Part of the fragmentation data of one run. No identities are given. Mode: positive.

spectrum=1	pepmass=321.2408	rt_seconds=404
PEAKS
107.9704 638
167.0791 414
177.1685 999
201.0840 351
249.2264 414
261.9129 563
274.7229 191
276.1596 351
299.0969 361
301.2607 457
303.2796 659
305.0724 478
318.1069 382
319.1992 414

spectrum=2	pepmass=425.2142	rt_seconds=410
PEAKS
123.0943 182
160.9826 133
215.1371 133
286.9941 192
340.7263 107
386.9053 127
423.4396 127
425.2168 999

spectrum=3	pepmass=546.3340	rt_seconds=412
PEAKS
84.0921 52
201.1304 48
228.1718 41
263.0489 524
264.0533 70
319.1105 321
320.1130 143
345.2482 41
375.1707 609
376.1749 145
431.0753 41
431.1940 88
431.2348 173
487.2224 52
487.2966 999
488.2531 43
488.3040 248
489.3027 83
509.3026 48

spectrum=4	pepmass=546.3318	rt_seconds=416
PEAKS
104.0540 78
263.0453 346
264.0432 86
319.1080 193
320.1098 66
375.1715 415
376.1717 141
431.2349 291
432.2417 73
487.2926 999
488.2248 42
488.3039 279

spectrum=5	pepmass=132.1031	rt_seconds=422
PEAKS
132.0800 146
132.1043 999

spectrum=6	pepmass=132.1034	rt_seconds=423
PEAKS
86.0782 94
86.0960 136
87.1022 144
132.1021 999

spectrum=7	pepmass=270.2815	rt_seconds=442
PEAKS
237.1160 999

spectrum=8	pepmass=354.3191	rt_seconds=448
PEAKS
121.0556 306
126.1348 240
147.0838 250
311.1460 198
313.2863 174
331.3080 886
332.3142 514
335.2983 151
349.3144 212
352.3328 325
354.3195 999

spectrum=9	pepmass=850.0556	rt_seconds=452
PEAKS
175.9841 78
235.9815 85
237.9643 75
245.9375 134
254.9802 80
268.0023 78
285.1665 86
315.9549 74
319.9389 95
337.9451 103
342.9297 72
349.3117 121
431.9536 77
451.9008 80
675.9611 138
678.4475 101
807.7561 100
807.8516 140
808.0114 999
808.9125 115
808.9451 125
809.0125 86

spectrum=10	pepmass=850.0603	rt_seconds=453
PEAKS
227.9215 131
247.0039 104
249.8935 95
319.9342 126
320.9126 187
328.9635 122
353.2019 106
385.0721 99
429.9370 129
431.9514 327
471.9660 97
472.8813 174
508.1984 113
543.9897 144
564.8926 97
668.8266 113
675.8647 124
675.9991 147
789.9327 104
807.8819 138
808.0012 999
809.0035 331

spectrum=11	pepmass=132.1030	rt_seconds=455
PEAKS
86.0594 97
86.0947 530
87.0863 167
119.9491 164
132.1046 999

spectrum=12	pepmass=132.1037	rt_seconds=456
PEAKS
86.0958 124
87.1028 143
103.9397 84
132.1042 999

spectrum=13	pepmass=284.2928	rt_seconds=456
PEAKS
242.2443 64
284.2941 999

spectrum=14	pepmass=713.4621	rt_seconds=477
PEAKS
163.1130 149
219.1674 115
259.1703 999
260.1665 149
323.1425 582
324.1529 266
379.1088 192
379.2177 529
380.2158 422
381.2989 192
385.2341 172
415.1257 117
415.1680 335
471.1973 275
473.2458 117
489.1884 316
527.2856 117
545.2768 671
546.2757 220
583.2861 204
601.3366 128
639.3118 112

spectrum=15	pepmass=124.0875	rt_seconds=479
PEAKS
109.2023 34
124.0878 999

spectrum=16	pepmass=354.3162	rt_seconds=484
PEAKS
145.1023 116
147.0504 116
147.0783 130
177.0851 105
191.8896 158
215.9717 128
228.2273 116
251.1464 107
251.2770 156
253.2253 79
271.2387 88
292.3060 84
313.1124 95
313.2937 53
314.2886 114
314.3189 116
331.2399 177
331.3032 999
332.2979 190
349.3233 98
352.2803 77
354.3200 346

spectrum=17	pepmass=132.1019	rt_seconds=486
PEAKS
86.0955 852
132.1001 999

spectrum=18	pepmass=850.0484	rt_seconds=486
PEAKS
166.0501 67
245.9460 67
249.9027 65
317.9305 82
319.1078 68
333.0055 87
339.9380 76
343.0956 71
419.7420 76
451.9582 116
497.9859 71
525.9645 109
537.3779 71
543.9661 78
563.9801 84
655.9629 76
675.9740 241
807.8983 85
807.9933 999
809.0201 369
810.0383 71
850.0408 526

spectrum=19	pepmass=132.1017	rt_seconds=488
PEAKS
86.0760 170
86.0990 373
132.1037 999

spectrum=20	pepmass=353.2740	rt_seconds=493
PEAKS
147.0818 500
174.1047 413
231.0573 587
295.2968 782
313.3029 391
331.2608 369
331.3014 999
343.0436 467
349.3136 880
351.1930 271

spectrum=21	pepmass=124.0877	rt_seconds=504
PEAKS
123.0542 159
123.0949 185
123.9664 51
124.0877 999

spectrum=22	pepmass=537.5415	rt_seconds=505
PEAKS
271.2772 62
281.2962 148
282.2809 999
283.2451 62
283.2758 140
284.0310 88
284.2980 45
285.0095 45
299.2854 91
300.3043 173
301.3222 47
316.9781 57
400.4076 45
520.5380 48

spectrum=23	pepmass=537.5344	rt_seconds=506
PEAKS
196.1501 56
197.1212 99
250.9786 69
256.2507 50
281.2903 229
282.2742 999
283.2853 293
284.2722 93
299.0299 53
299.2942 341
300.3028 58
339.3557 56
387.2588 50
459.0350 66
537.5425 514

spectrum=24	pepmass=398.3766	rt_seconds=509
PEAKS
123.1125 147
183.1159 147
184.1751 137
201.1650 162
205.2018 183
219.2200 119
222.2337 129
226.2116 144
239.2355 155
254.2430 129
259.1999 180
291.3054 147
301.1154 140
303.3114 79
316.2298 137
321.2691 158
321.3037 194
333.0635 155
338.2914 183
338.3400 600
339.3447 999
364.7949 86

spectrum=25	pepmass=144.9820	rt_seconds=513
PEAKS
103.9553 109
121.9294 112
121.9675 452
144.9802 999

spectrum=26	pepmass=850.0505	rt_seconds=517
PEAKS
175.1286 61
190.9040 57
245.9484 82
299.2613 56
307.0653 61
312.9716 60
324.9322 70
342.9190 57
388.9930 57
414.2645 64
430.9439 55
475.3049 81
481.3726 66
545.2767 84
563.9995 71
639.7985 55
675.9904 225
808.0088 999
808.9677 99
809.0060 139
809.9998 134
850.0539 348

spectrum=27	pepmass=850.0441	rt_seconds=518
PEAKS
90.9824 80
175.9672 75
190.9068 69
234.9681 84
254.9727 57
275.9281 63
298.3113 75
320.9279 60
327.9405 63
359.9496 57
393.3051 60
445.1290 58
445.7019 67
563.9677 82
565.5009 84
583.9611 59
640.4714 60
675.9776 136
807.7828 79
808.0024 999
808.9365 99
809.0071 357

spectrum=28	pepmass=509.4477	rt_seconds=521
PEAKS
85.0653 258
95.0852 999
97.1024 270
117.0850 270
120.9444 299
123.1115 80
123.9549 247
195.1340 190
197.1355 322
217.2003 172
239.2351 230
262.0662 161
275.2752 253
311.2617 201
329.2770 195
334.9279 103
366.0154 103
471.4037 126
473.4570 281
506.8558 184

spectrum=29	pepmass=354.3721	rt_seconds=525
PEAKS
209.0551 423
261.0733 635
284.3084 999
313.3097 329
338.2252 482
352.2947 576

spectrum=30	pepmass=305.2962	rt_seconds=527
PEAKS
243.0824 39
245.1294 134
305.2999 999

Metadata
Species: Staphylococcus capitis
Acquired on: maXis
Preparation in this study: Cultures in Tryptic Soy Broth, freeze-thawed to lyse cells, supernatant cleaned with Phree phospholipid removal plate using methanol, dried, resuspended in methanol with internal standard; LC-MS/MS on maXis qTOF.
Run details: extract: methanol; material: bacterial culture supernatant extract; setting: healthy human skin isolate; medium: Tryptic Soy Broth
Title: Staphylococcus healthy skin isolates
